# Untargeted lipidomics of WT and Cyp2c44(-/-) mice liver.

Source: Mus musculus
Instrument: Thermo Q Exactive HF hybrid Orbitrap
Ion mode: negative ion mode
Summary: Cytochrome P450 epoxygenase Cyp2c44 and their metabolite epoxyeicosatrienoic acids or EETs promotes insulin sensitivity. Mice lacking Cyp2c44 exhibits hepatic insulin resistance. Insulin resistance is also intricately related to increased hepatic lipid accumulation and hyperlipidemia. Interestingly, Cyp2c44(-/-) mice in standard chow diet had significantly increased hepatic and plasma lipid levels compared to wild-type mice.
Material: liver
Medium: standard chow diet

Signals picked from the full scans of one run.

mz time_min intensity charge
749.581 8.63 8.7e5 1
812.582 8.63 7.7e5 1
221.892 8.63 7.2e5 -
1507.059 8.63 5.3e5 -
221.899 8.63 4.4e5 -
222.143 8.63 3.8e5 -
659.512 8.63 2.6e5 -
222.150 8.63 2.5e5 -
1464.037 8.63 2.3e5 -
1512.106 8.63 2.2e5 -
925.582 8.63 1.8e5 -
1499.091 8.63 1.7e5 1
808.549 8.63 1.5e5 1
734.513 8.63 1.4e5 -
842.593 8.65 1.7e6 1
568.494 8.65 1.5e6 1
1524.102 8.65 1.0e6 1
779.540 8.65 4.0e5 -
906.619 8.65 3.1e5 -
873.603 8.65 2.0e5 -
719.657 8.65 1.7e5 1
867.596 8.65 1.6e5 -
892.608 8.67 7.0e5 -
213.649 8.67 6.9e5 -
751.531 8.67 6.3e5 -
1558.123 8.67 4.3e5 1
213.655 8.67 4.3e5 -
922.579 8.67 4.1e5 1
213.900 8.67 3.6e5 -
1563.121 8.67 2.5e5 -
213.906 8.67 2.3e5 -
1588.151 8.69 2.5e5 1
1509.111 8.69 1.5e5 -
1538.139 8.71 8.3e5 1
201.145 8.71 5.7e5 2
201.151 8.71 3.8e5 -
201.396 8.71 2.7e5 -
701.513 8.71 2.1e5 1
862.599 8.71 2.0e5 1
1484.098 8.71 1.9e5 -
201.402 8.71 1.8e5 -
812.544 8.73 1.5e6 1
1421.084 8.73 1.2e5 -
1582.085 8.75 1.4e6 1
1590.168 8.75 8.3e5 1
1448.105 8.75 1.7e5 -
728.524 8.77 1.4e6 1
838.559 8.77 1.3e6 1
698.514 8.77 1.3e6 -
862.561 8.77 5.3e5 -
207.649 8.77 5.2e5 -
864.613 8.77 3.6e5 1
727.528 8.77 3.6e5 -
207.655 8.77 3.3e5 -
207.900 8.77 2.7e5 -
820.559 8.77 2.7e5 1
898.583 8.77 2.5e5 -
207.906 8.77 1.7e5 -
755.539 8.77 1.3e5 -
1471.100 8.77 1.2e5 -
880.608 8.79 1.5e6 1
1558.087 8.79 1.3e6 1
863.566 8.79 1.1e6 1
724.529 8.79 1.1e6 1
837.551 8.79 9.0e5 -
608.527 8.79 7.7e5 1
1305.053 8.79 5.4e5 -
1434.067 8.79 4.1e5 1
801.612 8.79 3.4e5 1
1499.138 8.79 3.4e5 -
650.496 8.79 3.2e5 -
1527.120 8.79 3.0e5 -
762.544 8.79 2.6e5 -
572.480 8.79 2.5e5 -
827.625 8.79 1.8e5 -
711.524 8.79 1.5e5 -
853.640 8.79 1.1e5 -
902.588 8.79 1.1e5 -
736.529 8.81 5.3e5 1
881.539 8.81 1.6e5 -
214.153 8.81 1.1e5 -
889.581 8.83 1.7e6 1
1544.097 8.83 6.0e5 1
801.565 8.83 4.6e5 -
1572.103 8.83 3.8e5 1
1159.719 8.83 3.4e5 -
1541.134 8.83 3.1e5 -
800.561 8.83 2.4e5 -
700.557 8.83 1.8e5 -
888.625 8.84 1.5e6 1
1518.088 8.84 7.7e5 1
690.508 8.84 6.4e5 1
915.594 8.84 6.0e5 1
1460.070 8.84 5.7e5 -
814.561 8.84 5.5e5 1
878.597 8.84 3.6e5 1
1454.876 8.84 2.9e5 1
1567.151 8.84 2.2e5 1
1492.074 8.84 1.5e5 -
762.567 8.86 1.3e6 -
840.614 8.86 1.0e6 1
862.609 8.86 6.3e5 1
1549.107 8.86 3.2e5 -
712.529 8.86 2.4e5 -
848.618 8.86 2.2e5 -
631.603 8.86 1.5e5 -
777.611 8.88 1.3e6 1
815.631 8.88 6.5e5 -
1494.090 8.88 6.2e5 -
1524.103 8.88 5.4e5 -
1546.118 8.88 4.4e5 1
1211.752 8.88 4.0e5 1
1496.102 8.88 3.9e5 -
840.574 8.88 3.8e5 1
1551.120 8.88 3.6e5 -
1411.076 8.88 2.9e5 -
810.603 8.88 2.7e5 -
1515.114 8.88 2.3e5 -
814.596 8.88 1.9e5 -
1463.124 8.88 1.6e5 -
768.938 8.88 1.4e5 -
870.624 8.90 1.5e6 1
816.613 8.90 1.3e6 1
908.638 8.90 1.2e6 1
663.630 8.90 1.1e6 1
761.704 8.90 6.0e5 1
738.545 8.90 3.2e5 -
687.518 8.90 3.1e5 -
1530.144 8.90 2.8e5 -
1588.142 8.90 2.8e5 -
619.604 8.90 2.4e5 -
773.878 8.90 1.8e5 -
717.678 8.90 1.6e5 -
866.631 8.90 1.6e5 -
679.625 8.90 1.5e5 -
707.692 8.90 1.3e5 -
677.646 8.92 1.4e6 1
620.526 8.92 1.2e6 -
628.552 8.92 7.7e5 1
622.542 8.92 6.6e5 -
739.553 8.92 6.2e5 -
1556.164 8.92 4.8e5 1
523.510 8.92 4.8e5 1
1468.891 8.92 4.5e5 -
891.594 8.92 4.1e5 1
747.688 8.92 3.4e5 -
509.494 8.92 3.2e5 -
941.615 8.92 2.8e5 1
704.522 8.92 2.6e5 -
721.672 8.92 2.1e5 -
828.574 8.92 1.9e5 -
649.614 8.92 1.6e5 -
916.647 8.92 1.6e5 -
777.695 8.92 1.4e5 -
661.614 8.92 1.1e5 -
1451.130 8.94 9.6e5 1
1425.115 8.94 6.4e5 1
208.153 8.94 6.3e5 -
1514.151 8.94 4.2e5 -
1582.178 8.94 4.1e5 1
1488.138 8.94 4.0e5 1
1595.203 8.94 3.9e5 -
1516.165 8.94 2.4e5 -
755.569 8.94 2.4e5 -
786.605 8.94 2.3e5 -
824.581 8.94 1.7e5 -
865.581 8.96 6.8e5 -
1477.142 8.96 1.9e5 1
614.520 8.96 1.9e5 -
866.589 8.98 9.8e5 1
676.527 8.98 7.4e5 -
790.577 8.98 7.1e5 -
868.605 8.98 4.4e5 -
1022.723 8.98 4.1e5 1
653.492 8.98 3.6e5 -
1079.733 8.98 3.5e5 -
810.531 8.98 2.5e5 1
214.657 8.98 1.4e5 -
1413.091 8.98 1.1e5 -
1213.767 8.99 5.4e5 1
1161.737 8.99 4.2e5 1
769.620 8.99 2.9e5 -
207.412 8.99 2.1e5 -
740.522 8.99 2.1e5 -
1559.179 8.99 2.0e5 -
835.535 8.99 2.0e5 -
300.967 8.99 2.0e5 -
897.635 8.99 1.9e5 -
451.453 8.99 1.9e5 -
207.418 8.99 1.3e5 -
1482.905 9.01 1.1e6 1
1072.739 9.01 1.1e6 1
1529.203 9.01 8.4e5 -
1129.748 9.01 7.6e5 1
691.661 9.01 7.1e5 1
731.693 9.01 6.9e5 1
749.703 9.01 6.2e5 1
1555.219 9.01 5.4e5 1
743.602 9.01 4.5e5 -
1531.210 9.01 4.3e5 -
